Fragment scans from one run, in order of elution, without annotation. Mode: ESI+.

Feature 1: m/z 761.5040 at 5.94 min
761.508/1000
759.408/63
757.438/80
688.254/60
680.599/77
656.061/67
647.417/72
639.186/65
635.361/113
525.991/58
475.144/63
469.245/80
411.142/55
410.839/58
332.051/55
321.136/53
233.074/53
133.084/87

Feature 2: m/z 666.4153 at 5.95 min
666.412/1000
664.540/120
664.422/244
662.808/115
652.380/129
635.275/124
604.154/115
537.295/134
523.685/120
497.243/134
477.225/138
475.742/124
434.992/134
309.179/124
298.172/124
254.142/129
210.116/152
133.087/115

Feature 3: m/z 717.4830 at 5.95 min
717.478/1000
715.928/64
715.418/72
715.371/95
695.246/92
677.424/72
650.206/78
560.253/69
442.177/75
399.011/66
391.217/69
381.262/64
367.274/81
359.107/66
325.082/69
282.989/69
163.151/64
131.065/84

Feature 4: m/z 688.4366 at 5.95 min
688.427/1000
685.958/126
657.180/171
603.343/89
594.765/89
558.261/96
532.924/82
513.716/99
433.036/92
377.201/85
294.213/126
263.081/99
241.146/109
213.080/102
164.073/82
155.098/96
133.075/126
87.043/106

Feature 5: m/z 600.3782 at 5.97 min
600.375/1000
598.410/123
522.966/99
440.211/70
434.157/72
385.171/125
360.246/92
353.226/75
336.259/80
294.213/75
254.141/72
251.008/72
242.284/84
221.145/152
177.112/96
174.109/82
102.070/82
85.101/67

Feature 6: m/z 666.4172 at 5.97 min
666.416/1000
664.446/113
663.994/87
663.492/102
663.395/113
629.391/77
616.143/69
584.633/69
475.542/77
453.434/87
385.184/102
277.083/77
243.150/72
231.052/72
199.124/120
187.147/90
177.112/110
165.088/72

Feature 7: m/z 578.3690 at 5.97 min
578.362/1000
575.858/117
575.364/86
568.319/80
556.565/106
513.280/77
475.293/86
452.738/95
397.336/129
365.232/83
356.247/100
329.209/69
287.145/129
265.164/135
248.001/75
241.075/75
199.121/138
131.076/117

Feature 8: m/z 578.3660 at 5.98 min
578.363/1000
576.380/335
576.305/113
567.882/98
558.145/98
524.206/107
483.782/91
462.969/98
451.227/98
375.214/107
371.268/116
316.143/110
221.141/104
177.127/95
177.109/125
97.100/88
89.059/159
85.109/104

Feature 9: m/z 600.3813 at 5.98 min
598.393/429
597.915/429
597.387/873
594.347/413
567.666/508
567.388/492
556.882/524
555.107/476
502.787/413
452.904/635
333.975/460
243.151/571
221.138/857
199.131/524
134.089/413
133.086/1000
89.056/777
86.103/413

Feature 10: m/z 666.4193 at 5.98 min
666.417/1000
664.434/180
663.929/96
657.072/128
633.930/90
633.427/72
629.197/84
498.282/84
439.317/78
419.227/93
339.234/101
338.734/72
323.205/119
233.070/78
230.926/81
222.026/70
177.110/90
123.045/70

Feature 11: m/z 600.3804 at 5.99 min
600.379/1000
598.879/37
598.401/99
597.893/72
597.365/125
568.647/39
545.273/47
503.343/38
417.768/37
251.137/40
221.140/57
199.123/79
184.077/39
177.116/49
166.100/40
144.091/46
133.084/91
89.055/46

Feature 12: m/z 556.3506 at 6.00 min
556.349/1000
554.665/126
553.345/83
545.867/52
453.214/45
433.204/42
391.348/48
386.189/41
243.145/80
227.117/42
221.113/42
177.109/96
168.103/48
142.090/41
133.085/50
131.069/72
99.119/54
89.061/162

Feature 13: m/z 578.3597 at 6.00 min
578.364/1000
576.342/64
575.848/71
574.533/37
538.079/46
433.193/49
382.263/46
349.088/43
243.154/69
193.990/36
177.108/94
164.108/66
146.046/40
133.081/49
114.129/47
89.061/67
85.101/39
80.051/49

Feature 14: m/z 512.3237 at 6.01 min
512.324/1000
510.342/74
509.405/63
509.311/129
502.347/56
501.832/63
494.895/58
447.529/53
442.081/68
418.056/65
288.745/52
251.080/61
237.974/53
188.100/71
177.113/74
102.068/61
89.055/56
85.099/86

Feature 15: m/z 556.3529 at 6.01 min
556.353/1000
554.368/74
553.837/98
553.355/127
553.218/51
510.123/44
338.737/48
328.685/41
283.175/53
263.820/44
251.003/39
240.114/50
199.124/42
188.104/48
133.085/91
126.099/45
113.130/45
89.059/61

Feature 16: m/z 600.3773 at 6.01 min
600.375/1000
598.693/47
598.401/60
597.867/102
555.090/57
452.201/52
387.133/50
287.684/60
287.107/47
265.170/50
221.139/89
199.127/101
184.105/46
183.080/50
177.110/60
146.098/59
133.085/166
89.058/72

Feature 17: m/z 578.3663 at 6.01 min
578.364/1000
575.885/59
575.350/35
559.997/30
546.558/34
474.221/40
421.281/43
285.031/40
272.696/34
267.178/30
254.146/36
233.069/29
226.250/32
221.128/31
151.101/32
133.087/64
89.059/31
85.099/51

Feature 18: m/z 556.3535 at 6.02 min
556.353/1000
554.688/52
554.661/44
554.343/78
553.867/60
553.344/69
490.959/55
399.273/40
317.220/43
314.225/58
272.206/47
254.142/40
243.156/63
177.107/156
160.045/47
133.095/115
89.059/195
88.048/51

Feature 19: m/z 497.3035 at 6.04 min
497.305/1000
482.389/79
457.208/72
441.502/64
433.189/183
341.216/64
326.302/93
282.280/155
228.201/146
227.201/155
196.082/64
177.107/66
166.090/68
161.057/76
157.093/76
133.084/130
113.134/76
93.002/138

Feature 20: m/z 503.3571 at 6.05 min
503.359/1000
501.328/56
501.131/59
457.213/48
456.209/110
451.203/178
438.187/46
434.205/57
433.193/451
430.074/39
415.184/206
397.168/47
277.002/47
240.984/48
222.968/67
133.087/60
127.144/53
89.058/37

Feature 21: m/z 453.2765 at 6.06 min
453.274/1000
451.265/66
441.343/66
409.198/57
386.228/64
385.174/83
383.136/74
376.991/74
228.210/68
227.198/195
215.148/46
207.052/61
186.115/74
177.111/48
175.101/48
157.100/55
141.149/50
89.060/75

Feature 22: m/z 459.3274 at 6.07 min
459.328/1000
457.207/32
456.918/23
456.226/22
451.195/21
434.197/38
433.196/107
415.185/40
412.239/24
397.168/38
290.097/24
240.988/21
233.793/25
227.191/21
222.916/26
157.093/21
146.087/26
143.086/25

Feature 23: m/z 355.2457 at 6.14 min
355.244/1000
353.163/58
313.288/58
306.990/52
289.177/52
284.179/58
281.136/60
279.194/60
263.966/60
241.942/102
237.078/52
200.069/68
177.042/79
175.080/102
167.104/63
145.103/86
113.076/55
95.015/76

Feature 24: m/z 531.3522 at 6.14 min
531.351/1000
529.815/47
529.358/63
528.994/33
528.658/36
528.318/58
513.339/34
509.811/29
501.760/26
462.179/30
455.253/30
400.490/28
371.238/34
300.056/32
289.223/31
201.150/38
187.094/34
166.094/39

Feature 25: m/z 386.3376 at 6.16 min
386.342/533
370.327/76
369.307/193
344.337/86
344.311/76
343.340/598
326.332/68
326.302/133
283.286/123
282.277/1000
259.083/57
215.174/65
211.141/65
169.094/57
133.101/63
131.080/530
114.058/112
113.069/172

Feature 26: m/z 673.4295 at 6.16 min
673.430/1000
670.405/67
660.858/51
652.342/51
641.432/67
625.100/51
490.301/49
371.046/62
309.188/91
299.177/47
276.147/64
221.137/98
206.137/55
199.124/47
177.113/100
161.097/71
155.101/47
133.089/49

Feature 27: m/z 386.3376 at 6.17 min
386.337/554
369.310/91
368.328/50
344.344/169
343.332/1000
334.183/41
326.306/123
284.258/41
283.279/174
282.277/669
275.139/41
235.129/52
229.921/41
194.981/58
148.109/41
132.084/104
131.080/377
113.076/41

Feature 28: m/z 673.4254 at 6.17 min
673.423/1000
671.505/59
671.465/79
670.953/82
670.423/38
615.538/47
611.098/41
575.886/48
557.220/51
429.284/44
399.224/55
399.162/37
348.900/37
315.292/57
282.279/37
221.138/96
133.085/44
89.060/170

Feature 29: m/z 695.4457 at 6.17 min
695.438/1000
693.475/336
692.961/64
685.449/40
684.453/41
600.404/58
403.034/38
396.124/44
276.148/36
275.206/38
247.091/36
243.155/36
182.879/40
182.040/36
177.113/88
133.085/64
109.061/40
96.093/40

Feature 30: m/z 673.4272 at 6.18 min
673.425/1000
671.445/140
670.943/72
662.443/69
651.931/27
607.392/46
600.055/32
580.516/28
449.737/29
333.191/28
265.177/34
241.224/33
221.137/111
200.915/26
199.130/31
177.113/53
89.057/55
85.099/40

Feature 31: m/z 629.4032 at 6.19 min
629.397/1000
627.423/31
626.914/56
619.418/27
618.409/62
574.729/28
574.675/31
484.682/27
309.203/32
285.182/28
265.162/43
243.147/53
227.228/34
221.132/37
177.106/54
133.080/56
89.061/95
85.102/35

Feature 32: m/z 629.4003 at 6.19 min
629.398/1000
627.435/46
627.405/55
626.915/118
626.393/107
613.411/21
301.836/20
265.168/22
235.066/18
221.139/30
199.124/47
177.113/18
146.094/38
134.091/21
133.085/53
102.066/28
89.059/64
85.102/30

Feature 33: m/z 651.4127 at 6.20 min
651.413/1000
649.448/143
648.918/44
648.402/51
641.418/24
641.291/21
627.532/22
627.294/20
421.209/21
243.145/29
221.137/33
199.127/27
196.087/40
177.114/72
135.120/19
133.084/67
89.057/32
85.103/47

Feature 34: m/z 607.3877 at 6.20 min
607.382/1000
605.414/181
604.908/58
604.376/52
494.291/31
408.204/28
251.087/32
243.149/31
221.140/64
190.130/31
177.110/76
146.088/31
133.085/58
131.069/29
125.130/25
89.057/42
85.101/60
80.054/25

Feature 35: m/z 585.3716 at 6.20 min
585.374/1000
583.398/49
583.347/28
582.902/42
582.861/82
582.365/65
574.905/24
574.376/38
558.000/31
548.087/24
309.191/22
290.927/26
228.101/23
177.112/41
144.074/23
133.084/69
124.081/23
113.136/34

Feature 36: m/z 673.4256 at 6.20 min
673.426/1000
671.560/22
671.444/91
670.952/105
670.432/30
670.407/27
651.033/24
645.027/24
636.390/23
426.063/22
243.149/58
221.137/90
177.109/28
133.088/76
113.126/22
98.057/20
89.059/70
87.042/36

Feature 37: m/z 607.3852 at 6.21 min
607.387/1000
605.421/146
605.169/22
604.896/56
604.383/77
596.896/37
596.394/45
516.811/21
419.226/19
283.172/37
279.213/19
265.161/22
243.152/22
177.111/51
133.086/48
102.067/21
87.042/34
85.102/28

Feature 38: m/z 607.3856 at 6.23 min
607.386/1000
605.427/84
604.892/41
604.380/30
574.881/21
573.366/23
309.274/18
290.731/16
287.181/23
265.161/25
243.159/29
221.137/81
177.115/62
164.102/24
146.093/16
133.085/55
89.059/24
85.099/21

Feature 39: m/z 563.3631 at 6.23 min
563.360/1000
561.847/20
561.396/93
561.358/21
560.868/51
560.346/51
552.368/25
543.375/15
509.122/14
503.270/16
390.908/14
239.150/14
221.137/19
177.112/32
166.084/14
155.100/25
133.085/93
89.056/44

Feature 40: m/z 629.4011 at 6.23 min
629.400/1000
627.411/50
626.924/39
626.883/41
626.388/48
618.419/23
552.266/20
348.016/20
333.187/21
265.165/21
221.136/55
183.211/19
177.113/33
133.083/89
99.116/39
89.059/36
87.042/29
80.054/27

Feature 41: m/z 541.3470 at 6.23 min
541.347/1000
539.352/37
539.313/28
538.842/45
538.339/81
265.162/26
243.149/33
221.135/74
199.128/27
188.102/28
177.113/31
155.099/31
133.087/49
133.071/31
117.090/36
89.058/50
87.045/32
85.097/29

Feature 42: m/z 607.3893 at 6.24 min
607.386/1000
605.411/86
604.908/59
604.875/40
604.377/75
604.034/19
596.400/28
422.328/13
371.217/15
311.195/13
301.219/13
233.066/13
221.140/30
199.125/50
177.110/72
133.085/57
124.078/14
89.060/26

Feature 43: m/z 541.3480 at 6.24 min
541.345/1000
539.375/45
539.342/41
538.842/35
538.338/49
530.365/20
265.163/20
239.149/20
233.065/32
199.129/25
177.111/54
165.104/18
155.101/47
133.085/69
125.131/21
113.130/17
89.059/64
85.102/17

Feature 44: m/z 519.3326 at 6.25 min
519.334/1000
517.369/69
516.826/43
516.327/78
508.335/30
498.293/36
417.247/24
366.317/24
199.128/35
190.115/21
188.103/20
177.109/73
166.086/30
155.100/20
144.072/21
133.084/77
131.068/33
89.061/59

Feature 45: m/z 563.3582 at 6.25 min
563.358/1000
561.396/74
561.345/43
560.864/44
560.349/62
560.010/17
552.862/29
552.361/21
271.259/16
243.149/14
227.238/14
210.117/19
199.123/27
177.112/48
155.098/17
133.087/38
99.118/15
89.059/53

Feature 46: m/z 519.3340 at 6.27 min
519.332/1000
517.366/47
517.329/40
516.834/68
516.319/49
508.354/24
243.148/16
221.138/26
199.123/16
177.112/91
168.110/17
155.097/51
133.085/40
113.133/15
102.068/23
90.062/16
89.061/27
85.100/42

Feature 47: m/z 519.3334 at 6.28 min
519.333/1000
517.374/49
516.848/43
516.827/38
516.324/41
508.843/19
417.247/15
243.152/23
221.137/34
210.118/15
188.101/15
177.113/32
155.100/42
133.085/67
124.079/15
97.099/14
89.059/43
85.099/21

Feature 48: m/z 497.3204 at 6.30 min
497.319/1000
495.816/16
495.334/20
494.814/28
494.310/71
486.828/20
265.161/19
199.125/35
188.097/18
178.112/14
177.113/58
155.098/19
146.094/20
144.073/13
133.085/82
131.071/14
124.080/22
89.058/73

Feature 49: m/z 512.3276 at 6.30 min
512.325/1000
509.818/76
509.314/78
501.340/22
499.257/26
498.298/21
397.054/22
327.203/30
250.801/21
249.129/30
232.135/21
210.116/43
188.106/33
177.111/78
155.101/56
133.083/22
89.057/67
80.054/32

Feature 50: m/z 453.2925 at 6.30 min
453.293/1000
451.359/39
450.799/61
442.301/34
428.771/26
368.315/26
277.194/28
220.112/26
199.126/24
195.918/23
188.095/41
177.111/104
155.102/51
144.074/24
142.090/25
133.082/80
89.059/83
85.102/41

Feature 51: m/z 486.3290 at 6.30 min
484.311/354
483.353/526
465.292/445
445.237/354
395.232/495
377.217/374
373.223/354
333.200/566
279.193/354
251.078/394
232.118/354
210.119/485
188.102/455
177.111/566
144.076/1000
133.081/687
89.058/738
85.099/768

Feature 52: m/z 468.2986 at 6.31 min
468.299/1000
466.426/55
466.305/26
465.791/106
465.416/37
465.325/31
465.288/73
457.314/29
393.201/30
373.712/27
373.219/37
221.136/36
188.097/33
177.109/42
155.099/39
133.085/92
124.081/31
89.057/62

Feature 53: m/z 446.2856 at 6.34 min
446.285/1000
444.338/49
444.298/26
443.783/25
443.337/81
443.276/33
421.265/14
362.728/9
351.204/15
254.146/11
210.119/11
188.101/9
177.113/37
166.091/18
155.101/9
133.085/54
124.083/12
89.059/24

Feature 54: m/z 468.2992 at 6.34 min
468.300/1000
466.312/37
465.791/109
465.299/62
457.302/30
410.775/31
332.719/23
277.094/23
232.189/25
232.129/47
210.114/25
177.113/66
164.095/27
144.073/29
133.088/62
113.131/30
102.069/24
89.059/77

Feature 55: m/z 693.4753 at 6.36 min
693.476/1000

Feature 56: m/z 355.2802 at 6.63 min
355.282/1000
353.351/706
353.262/12
353.152/14
351.343/7
347.078/7
340.862/7
331.304/23
312.182/7
309.326/14
197.167/9
189.163/8
141.095/12
125.106/9
95.022/8
90.053/8
77.003/12

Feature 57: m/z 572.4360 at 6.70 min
572.439/654
570.454/148
570.369/28
554.433/35
553.432/87
425.263/37
408.799/35
407.258/52
397.787/29
397.289/116
390.290/47
389.783/38
389.290/181
388.785/435
388.286/1000
356.245/28
282.281/56
222.139/45

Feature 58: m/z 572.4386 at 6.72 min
572.433/537
570.459/133
570.367/77
553.430/48
426.272/39
425.286/40
407.256/52
397.801/44
397.291/79
392.294/60
389.286/217
388.786/575
388.421/34
388.283/1000
379.281/47
356.246/55
282.274/64
89.059/43

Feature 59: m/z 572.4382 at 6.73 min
572.432/635
570.458/319
570.366/165
569.859/41
554.438/61
553.428/154
407.256/142
397.287/64
391.289/62
390.279/63
389.286/171
388.790/510
388.285/1000
387.987/47
282.270/55
231.141/59
133.084/97
117.086/39

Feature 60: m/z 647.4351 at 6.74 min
647.426/1000
645.713/65
645.409/79
644.041/63
643.998/81
641.542/59
626.496/72
605.022/72
497.837/54
391.293/102
388.290/74
315.155/77
303.081/59
283.277/54
270.322/104
239.118/77
179.144/72
133.083/77

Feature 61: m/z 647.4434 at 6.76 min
645.391/857
644.011/911
620.066/857
604.388/429
568.639/571
494.256/464
478.003/482
453.311/393
339.190/607
281.131/446
270.315/1000
253.079/393
243.016/464
227.154/464
227.126/393
173.042/393
99.115/536
81.068/571

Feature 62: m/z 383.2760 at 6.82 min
383.276/1000
381.375/56
381.243/39
379.991/35
365.967/35
365.284/58
365.232/76
298.149/49
298.019/42
297.991/51
281.232/40
258.242/32
239.019/28
233.067/33
206.028/48
203.011/30
143.074/53
137.143/40

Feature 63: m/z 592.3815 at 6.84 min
592.385/1000
590.411/209
589.914/62
589.870/134
589.402/311
542.987/66
491.225/55
364.204/77
325.313/62
309.997/59
301.097/128
290.188/57
210.114/57
200.141/64
188.103/62
187.066/82
165.103/66
81.073/55

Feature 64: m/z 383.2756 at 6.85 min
383.277/1000
381.259/88
311.307/48
293.887/67
235.033/64
231.106/67
216.136/85
202.979/52
143.104/88
143.083/64
130.097/142
113.075/118
111.041/58

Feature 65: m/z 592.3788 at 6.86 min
592.378/1000
590.565/65
590.431/399
590.382/107
589.895/127
589.429/639
589.362/163
551.384/68
536.384/68
470.202/86
411.360/92
383.279/83
333.944/92
311.274/62
292.124/65
285.187/62
213.118/121
89.059/74

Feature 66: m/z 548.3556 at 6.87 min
548.352/1000
546.407/111
546.341/49
545.406/135
545.368/102
545.329/50
537.361/60
504.787/35
475.985/30
437.247/32
393.346/41
385.000/35
381.246/30
307.108/35
177.105/45
175.098/30
163.025/31
133.083/30

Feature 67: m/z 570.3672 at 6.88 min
570.363/1000
568.394/87
568.316/56
559.873/85
529.126/48
461.263/46
415.041/81
354.252/52
327.183/56
247.062/54
232.038/64
221.145/56
197.132/50
162.069/62
133.084/99
123.126/70
102.927/58
80.054/60

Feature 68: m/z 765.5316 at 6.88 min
765.537/1000
763.508/45
762.559/44
761.637/43
760.719/32
671.181/32
582.464/36
579.423/32
577.515/30
507.389/41
491.047/32
477.009/43
451.352/32
445.177/29
418.301/30
397.475/32
240.932/40
131.070/27

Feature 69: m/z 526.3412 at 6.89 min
526.339/1000
523.833/115
523.465/22
523.334/25
515.859/28
496.738/23
490.345/32
478.315/23
473.235/24
362.686/23
357.217/23
310.311/63
309.200/39
191.180/26
131.073/31
124.077/25
89.055/22
85.100/32

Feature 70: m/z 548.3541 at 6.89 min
548.354/1000
546.412/73
545.848/48
545.396/159
545.270/35
537.857/43
440.750/26
421.995/26
421.037/37
352.983/27
330.243/34
312.111/26
294.194/30
293.184/27
260.968/27
260.043/25
102.067/32
99.116/27

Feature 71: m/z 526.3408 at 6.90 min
526.341/1000
523.838/45
523.383/33
523.299/34
515.345/62
496.304/36
417.220/33
310.309/57
210.889/29
197.224/28
188.104/35
184.075/38
177.113/50
159.119/30
133.088/39
125.115/42
124.053/27
117.088/30

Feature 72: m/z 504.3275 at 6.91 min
504.328/1000
502.384/36
502.351/44
501.827/42
501.371/43
501.341/44
493.838/21
493.337/39
490.568/16
477.991/14
188.100/14
177.110/16
166.092/15
133.087/37
124.079/14
102.067/20
89.059/28
83.082/16

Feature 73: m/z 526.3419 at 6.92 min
526.340/1000
523.863/61
523.842/49
509.391/43
488.154/32
463.045/30
387.206/31
276.152/43
270.314/31
268.204/50
257.258/30
210.110/45
199.123/38
177.114/37
174.073/49
166.091/34
142.160/32
133.088/56

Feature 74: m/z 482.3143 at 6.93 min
482.314/1000
480.346/12
480.323/12
479.846/10
479.301/39
471.325/20
421.335/12
373.711/26
373.209/9
329.198/12
283.171/11
210.116/9
199.128/29
177.110/23
155.097/23
142.166/13
133.083/20
89.062/14
